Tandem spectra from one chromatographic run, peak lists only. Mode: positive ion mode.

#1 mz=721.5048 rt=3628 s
ProductMz	height
184.0915	999
185.1657	107
380.4663	20
579.7239	130
580.7364	215
662.8832	27
665.6832	27
702.7592	43
703.9752	25
704.8812	22

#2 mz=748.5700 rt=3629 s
ProductMz	height
184.0115	443
185.0327	62
186.0061	26
364.2393	31
605.6508	81
606.7057	133
607.6440	999

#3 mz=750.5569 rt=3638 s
ProductMz	height
184.1465	269
185.1360	63
186.0637	35
359.3372	115
361.3830	133
364.3182	999
365.3358	138
387.3437	497
390.2697	642
392.3172	557
565.5314	36
606.6104	45
607.6995	280
608.6980	289
609.7513	922
626.7977	34
649.8096	114
663.6622	295
707.7156	295
716.7301	51
731.7378	45
732.7203	485

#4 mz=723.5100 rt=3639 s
ProductMz	height
184.0634	183
185.0181	65
186.0953	48
371.1003	69
372.1286	38
373.1376	30
466.4946	24
577.7091	42
598.6559	25
599.6879	141
607.5830	36
608.6130	40
625.6882	24
663.5569	280
664.5427	999
665.4000	34
666.6223	31
667.5490	190
668.3610	26
704.9719	79
705.7489	161
706.6198	135

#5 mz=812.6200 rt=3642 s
ProductMz	height
184.0509	999
185.0015	85
627.6519	157
628.7042	36
629.7169	71
725.6147	21
752.6953	191
753.6616	496
754.3252	22
794.7883	142

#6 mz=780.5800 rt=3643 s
ProductMz	height
364.3121	69
387.3819	39
388.3669	71
389.3646	51
390.3408	79
391.3978	35
392.3694	151
393.3619	195
394.3448	91
417.4215	43
421.4014	25
639.6854	999
640.3600	36
721.6241	36
762.7129	109

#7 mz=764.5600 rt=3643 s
ProductMz	height
184.0605	999
185.0288	307
186.0821	107
262.2737	91
378.4064	76
387.3906	46
579.6930	73
584.7529	198
586.7534	55
602.7274	79
623.6560	67
663.6660	21
746.8000	43

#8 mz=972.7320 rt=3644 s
ProductMz	height
114.0583	61
117.0676	59
120.9456	51
152.1070	54
184.0727	999
185.0754	84
212.0168	50
252.2665	85
264.2679	679
272.8770	63
282.2792	129
283.2642	87
295.0935	51
312.9923	59
346.1855	100
472.3706	56
500.4507	58
582.5713	62
654.1641	75
729.8938	59
863.5098	62
972.7178	501

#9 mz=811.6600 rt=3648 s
ProductMz	height
184.0112	590
184.8733	24
627.8934	37
628.6385	148
670.6990	29
751.6797	119
752.6169	999
753.2614	34
793.7635	158

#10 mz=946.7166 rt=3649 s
ProductMz	height
98.9656	56
106.8947	53
113.9627	44
123.0898	48
149.1815	50
184.0726	522
252.2663	76
264.2678	999
282.2781	148
284.3309	69
309.2811	52
409.0623	58
491.0349	48
506.5116	57
589.4595	46
589.5336	44
800.2515	44
902.8379	54

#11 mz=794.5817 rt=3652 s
ProductMz	height
184.0434	449
526.4583	44
614.7913	46
632.7859	28
639.6787	62
653.0770	37
653.6965	999
735.6586	267
751.6626	167
776.8105	53

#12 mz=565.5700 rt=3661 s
ProductMz	height
267.3311	83
268.3262	21
282.2967	640
300.0075	37
310.3459	615
327.3911	999
328.1030	44
338.4114	296
509.4173	40
530.6848	36
546.7078	108
547.6913	742
548.6878	185

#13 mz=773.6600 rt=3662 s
ProductMz	height
184.0316	615
184.8962	34
631.7148	74
632.6549	999
755.6929	133

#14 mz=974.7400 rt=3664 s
ProductMz	height
614.7235	40
630.8317	62
631.7228	115
632.7435	231
649.8016	28
650.7737	76
794.8956	22
812.8405	24
956.8378	999
957.8024	34

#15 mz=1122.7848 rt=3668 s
ProductMz	height
283.2058	503
309.3266	628
310.3664	371
472.4669	208
486.5445	377
498.3265	237
518.5051	187
520.2330	376
536.3951	164
626.5911	155
648.8127	134
758.8929	131
914.2554	139
948.7679	232
958.9915	140
960.8470	133
980.8937	159
1002.3638	287
1047.1948	170
1076.3929	234
1090.9860	177
1105.0499	999

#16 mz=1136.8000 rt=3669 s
ProductMz	height
309.3824	730
311.3414	198
335.3611	165
486.0043	199
498.3994	479
503.5614	222
510.4958	197
533.5476	172
536.5056	165
632.8177	140
650.7824	999
752.7172	226
782.1309	166
929.7711	219
959.3491	188
970.8225	166
975.0092	395
1017.6395	152
1022.4181	303
1077.2506	139
1119.0193	757
1120.0575	273

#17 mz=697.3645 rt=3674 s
ProductMz	height
305.2628	171
323.3098	999
339.9893	289
566.7316	56
641.5738	35
678.8548	83
680.2521	978

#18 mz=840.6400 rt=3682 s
ProductMz	height
184.0031	999
185.0113	49
469.6629	22
655.6455	645
781.7153	75
782.7291	42
793.7579	30
822.8248	60

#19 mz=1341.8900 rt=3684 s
ProductMz	height
370.6591	185
574.5185	169
652.7721	210
697.5360	187
735.8208	126
738.5701	125
760.7800	144
776.7867	289
958.4640	315
973.5231	190
1045.8942	145
1054.4614	302
1056.9806	169
1057.9772	199
1075.9032	294
1138.4747	324
1168.3031	343
1184.0707	213
1305.4351	386
1312.4277	145
1324.1891	999
1325.2845	135

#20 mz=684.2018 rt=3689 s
ProductMz	height
149.0447	293
167.0552	86
207.0317	26
221.0839	364
223.0632	63
225.0426	301
239.0945	211
266.9987	31
281.0508	108
285.0093	213
295.1026	32
299.0615	183
324.9860	20
341.0175	537
355.0696	610
359.0280	999
400.9843	116
415.0363	35
418.9950	76
429.0884	393
475.0025	63
489.0550	25

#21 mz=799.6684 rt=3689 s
ProductMz	height
184.0159	999
184.8133	42
657.7393	38
658.7205	456
740.6332	44
781.7592	303

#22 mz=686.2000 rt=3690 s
ProductMz	height
149.0446	899
167.0551	286
221.0838	548
223.0788	182
225.0425	635
226.0425	188
227.0384	222
239.0944	338
281.0507	167
285.0092	495
286.0092	195
287.0062	274
299.0613	268
341.0172	467
342.0180	252
343.0156	483
355.0694	235
357.0671	259
359.0280	866
360.0285	495
361.0253	999
402.9823	174

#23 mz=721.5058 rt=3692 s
ProductMz	height
184.0658	999
185.1798	52
579.6897	96
580.7024	127
606.9135	24
661.8488	24
663.7629	32
665.6495	23
702.8572	63
703.7916	119
704.8391	70

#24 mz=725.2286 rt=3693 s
ProductMz	height
361.3382	319
362.3845	81
364.3035	999
365.3310	220
579.7404	35
594.7707	27
600.7446	36
601.7828	123
608.8373	64
627.7581	96
664.7853	64
665.6481	94
666.7216	199
668.6976	85
669.7290	170
679.5371	43
681.6780	84
682.7026	37
689.8850	42
706.7278	303
707.6819	320
708.6873	89

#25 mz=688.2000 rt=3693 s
ProductMz	height
149.0444	729
151.0411	322
167.0549	212
221.0836	378
223.0793	275
225.0424	423
227.0384	307
239.0942	194
241.0910	183
285.0092	237
286.0088	174
287.0058	365
301.0580	216
343.0148	512
344.0157	192
345.0140	201
357.0666	270
359.0296	304
360.0282	332
361.0248	999
362.0251	349
363.0227	394

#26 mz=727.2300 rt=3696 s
ProductMz	height
364.3037	127
365.3836	122
414.1595	81
585.6227	93
586.6274	91
595.9790	115
596.7283	192
602.6367	63
603.6147	102
609.8672	234
614.6411	78
628.6895	87
667.4023	133
668.4296	75
669.6904	144
670.6342	120
683.6044	999
684.6588	454
691.7416	92
708.8390	324
709.7325	422
710.9778	80

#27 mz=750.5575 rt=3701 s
ProductMz	height
91.0539	41
93.0697	43
95.0852	47
105.0697	37
107.0852	31
119.0853	54
121.1007	44
131.0840	31
133.1009	38
145.1003	26
146.9815	65
184.0727	999
185.0764	218
186.0770	153
203.1776	31
294.3152	26
359.2572	74
361.2727	107
364.2607	67
387.2882	302
626.5823	358
649.5920	26

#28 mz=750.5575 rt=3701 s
ProductMz	height
184.0367	323
184.9761	86
359.3439	119
361.3093	139
364.2983	834
365.3159	93
366.3836	63
387.3161	394
390.2819	652
392.4135	371
565.7673	63
607.7927	65
609.6646	295
625.7098	38
626.6682	999
649.7140	51
663.4559	145
690.8145	55
707.7081	41
731.8176	79
732.6561	472
733.7186	52

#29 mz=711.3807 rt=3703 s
ProductMz	height
319.3289	251
337.3555	999
340.0380	260
342.4093	52
441.2779	27
580.8186	116
586.7611	34
590.6339	59
594.8339	21
612.6587	50
652.8759	25
655.7177	47
665.6611	48
666.6045	25
692.7710	178
694.2335	924
694.9479	22

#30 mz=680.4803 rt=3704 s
ProductMz	height
310.2420	36
311.3679	88
424.3501	31
538.9872	37
549.8093	49
568.4922	33
606.6421	35
617.7441	61
619.8322	34
620.6467	111
621.6288	40
622.6772	131
623.7332	94
624.6157	387
627.7106	51
644.7654	78
645.7038	201
646.7656	38
648.7939	37
661.7925	229
662.7311	999
663.6602	461

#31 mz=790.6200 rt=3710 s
ProductMz	height
124.9994	28
184.0727	999
185.0762	241
186.0769	101

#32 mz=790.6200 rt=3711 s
ProductMz	height
184.0362	780
185.0029	280
186.0303	127
605.6202	999
606.6686	24
649.6475	29
771.8364	21
772.9036	62

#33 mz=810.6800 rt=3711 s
ProductMz	height
124.9995	30
146.9813	215
184.0727	999
605.5470	71
626.5807	31
627.5903	215
751.5883	80

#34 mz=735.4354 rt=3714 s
ProductMz	height
184.0754	999
184.9995	92
322.0826	207
361.4291	316
379.4315	838
394.3708	27
395.3421	24
396.4489	20
593.6830	101
594.7546	49
716.8204	79
718.3179	485

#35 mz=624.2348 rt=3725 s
ProductMz	height
147.0652	31
149.0445	495
167.0551	151
207.0314	67
209.0112	35
221.0838	999
225.0424	822
227.0214	35
239.0942	624
281.0507	235
295.1024	436
299.0611	378
313.1131	82
341.0175	25
355.0688	97
359.0277	42
369.1209	149

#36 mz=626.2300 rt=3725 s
ProductMz	height
149.0444	659
151.0410	122
167.0549	172
221.0835	999
222.0840	282
223.0800	424
225.0421	858
226.0421	280
227.0382	367
239.0940	597
240.0951	188
241.0905	249
281.0501	176
283.0475	163
295.1022	379
296.1026	174
297.0996	284
299.0608	297
300.0605	117
301.0579	225
357.0662	84
371.1189	119

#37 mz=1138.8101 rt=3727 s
ProductMz	height
283.1726	161
488.4200	196
500.3698	92
516.4909	130
558.5918	124
578.6405	147
637.5807	104
657.7064	134
812.8899	169
815.1743	116
858.0553	112
879.0852	99
882.7936	185
883.8219	143
973.0607	166
983.1250	147
1021.7467	115
1061.1219	135
1079.0955	321
1080.7928	130
1107.2251	106
1121.1394	999

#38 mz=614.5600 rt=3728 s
ProductMz	height
248.2361	50
250.2522	143
262.2519	149
264.2679	999
265.2711	139
266.2852	38
268.2631	27
280.2627	34
357.0669	42
359.0642	25
378.3727	24
441.4479	26
595.6203	51
596.5702	54

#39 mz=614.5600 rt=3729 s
ProductMz	height
250.2585	93
262.2649	69
264.2971	999
265.2767	230
266.2664	71
313.3501	50
314.3165	58
340.4190	63
341.4024	61
357.1662	80
359.1998	59
368.4547	73
415.3079	45
441.5305	69
468.5714	100
483.6590	43
567.7419	43
579.7461	208
584.8049	57
595.7636	485
596.6995	942
597.6343	278

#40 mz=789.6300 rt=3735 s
ProductMz	height
184.0948	999
185.0694	234
186.0880	36
770.8594	37
771.8229	143

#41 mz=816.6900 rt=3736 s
ProductMz	height
124.9995	34
184.0730	999
185.0765	275
186.0771	176

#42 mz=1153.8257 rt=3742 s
ProductMz	height
527.4753	94
545.6097	83
546.6537	84
547.4275	76
577.7483	94
603.4720	66
649.8500	90
666.7765	131
667.8667	179
727.6980	103
785.3175	79
991.0358	138
992.0288	141
1026.7321	112
1051.9998	81
1054.1411	68
1094.0068	129
1118.1548	70
1122.0336	96
1136.0551	789
1137.1552	98
1153.8167	999

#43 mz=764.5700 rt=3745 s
ProductMz	height
184.0728	999
185.0764	247
186.0772	112

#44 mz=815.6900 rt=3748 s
ProductMz	height
184.0272	999
185.0055	227
186.0151	61
797.8016	315

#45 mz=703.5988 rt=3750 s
ProductMz	height
184.0657	985
339.3427	106
340.4190	186
364.3066	516
365.3219	573
390.4266	34
391.4282	68
392.4554	48
393.4485	32
615.6309	29
627.6333	31
643.7471	84
644.8080	37
645.8046	89
647.5231	212
657.8181	43
661.8510	31
667.8364	99
671.7918	39
684.9913	298
685.7523	999
686.6578	221

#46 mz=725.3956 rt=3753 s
ProductMz	height
333.3674	264
340.0326	223
351.3984	999
364.3060	32
594.6798	28
669.6869	23
706.8345	69
708.3470	649

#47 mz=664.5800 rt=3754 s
ProductMz	height
341.3727	43
342.3428	81
343.3153	51
551.4092	34
552.4128	116
607.5362	179
608.4678	999
609.2158	48
629.6376	58
646.7979	66
647.6508	221

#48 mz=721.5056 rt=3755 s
ProductMz	height
183.9983	999
185.0100	79
365.4374	29
579.5643	135
580.6498	213
591.5178	26
660.9703	36
661.7922	55
663.7483	66
665.6842	26
675.7582	21
685.7266	97
686.8386	44
689.7749	23
702.7317	212
703.7477	242
704.7722	75

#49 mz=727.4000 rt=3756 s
ProductMz	height
333.3527	187
340.0796	172
341.0778	108
342.0083	176
351.4160	669
352.4157	624
609.9436	24
610.9192	27
670.5685	47
671.7686	42
708.1218	39
708.8035	189
709.6038	420
710.4595	999

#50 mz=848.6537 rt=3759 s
ProductMz	height
184.0006	793
184.8071	26
552.3900	48
663.7404	101
707.6926	999
788.7585	32
789.6699	75
830.8383	49
831.7661	26

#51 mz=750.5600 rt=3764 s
ProductMz	height
124.9994	56
146.9814	26
184.0727	999
185.0761	257
186.0770	100
626.5822	26

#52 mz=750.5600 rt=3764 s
ProductMz	height
184.0177	999
185.0181	254
186.0288	82
364.2559	95
387.4165	36
390.3510	98
392.3073	28
626.6960	371
732.7634	78

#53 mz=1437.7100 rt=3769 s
ProductMz	height
784.7593	526
786.9244	618
799.5499	539
867.8888	475
915.2261	742
922.6857	447
945.9597	471
1055.0752	532
1096.9650	747
1218.0575	703
1229.8041	697
1234.1615	586
1258.4196	526
1350.5421	707
1377.4127	476
1378.4290	489
1390.5831	651
1391.4899	636
1394.2572	564
1395.1455	999
1401.4230	612
1419.6603	962

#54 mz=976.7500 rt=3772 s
ProductMz	height
632.7230	58
633.7881	135
634.7386	223
651.7549	31
652.7402	100
958.8427	999
959.7059	30

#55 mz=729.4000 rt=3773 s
ProductMz	height
337.2927	66
342.0845	180
343.1307	93
351.4031	235
352.4061	437
353.3967	722
355.4138	70
390.3558	259
391.3225	170
393.3434	89
552.6484	85
597.7589	143
598.6511	78
612.6820	195
669.6578	136
670.7128	93
672.7305	65
673.7461	78
697.6949	107
710.9131	350
711.7679	999
712.5424	821

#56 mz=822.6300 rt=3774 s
ProductMz	height
184.0450	999
184.8824	39
526.4618	88
536.5171	26
554.2504	25
637.7047	26
639.7891	23
642.8140	29
681.6691	257
762.7234	46
763.6870	165
779.6898	182
804.8422	61
805.8250	21

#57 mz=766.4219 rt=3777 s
ProductMz	height
95.0852	22
121.1007	23
184.0728	426
185.0763	27
186.0763	21
236.2367	78
252.2679	123
264.2679	999
282.2781	100
340.3546	26
588.6048	52
604.5970	27
625.5158	54

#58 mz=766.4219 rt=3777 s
ProductMz	height
184.0799	73
264.2440	432
378.2888	44
389.3392	25
406.4162	68
574.6642	36
581.7504	21
586.6454	999
588.7250	147
604.6265	334
625.6053	579
641.7573	23
642.6696	57
668.6091	24
706.6633	29
707.5645	54
709.5386	33
710.7418	28
723.6743	86
748.0563	57
748.8322	134
749.7504	120

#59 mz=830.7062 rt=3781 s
ProductMz	height
124.9995	26
164.0075	31
184.0728	999
185.0765	200
186.0774	104
787.5635	23

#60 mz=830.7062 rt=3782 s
ProductMz	height
184.0475	80
185.0255	31
645.7703	33
668.7667	999
689.7976	24
770.6927	23
771.7109	82
787.6995	99
812.8823	161

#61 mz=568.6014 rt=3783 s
ProductMz	height
268.3289	277
549.7581	786
550.7463	999
551.7061	291

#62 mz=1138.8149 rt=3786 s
ProductMz	height
448.3405	143
514.5255	189
516.5278	133
532.5535	144
545.3937	134
555.6262	135
592.6785	139
631.9427	203
649.6018	329
652.9044	211
786.5165	129
913.0015	188
937.1401	131
975.7377	137
1045.3876	131
1074.8292	141
1079.0500	204
1081.2579	341
1095.9832	164
1106.9775	176
1116.7297	142
1121.2163	999

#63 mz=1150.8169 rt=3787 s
ProductMz	height
502.7440	164
540.3920	131
546.5389	135
548.4960	406
568.4298	178
572.4739	113
664.8351	179
825.5504	134
868.8335	195
929.0604	108
964.9681	118
975.2283	142
996.8789	129
1020.7468	283
1035.3416	234
1068.6544	162
1077.0601	154
1089.1456	118
1090.9740	152
1119.1379	277
1133.0350	999
1133.9194	168

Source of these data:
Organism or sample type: Homo sapiens
MS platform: LTQ Orbitrap Velos
Treatment: icMERS-CoV infection
Time: 24 h
Method: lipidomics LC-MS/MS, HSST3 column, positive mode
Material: primary lung fibroblasts
Data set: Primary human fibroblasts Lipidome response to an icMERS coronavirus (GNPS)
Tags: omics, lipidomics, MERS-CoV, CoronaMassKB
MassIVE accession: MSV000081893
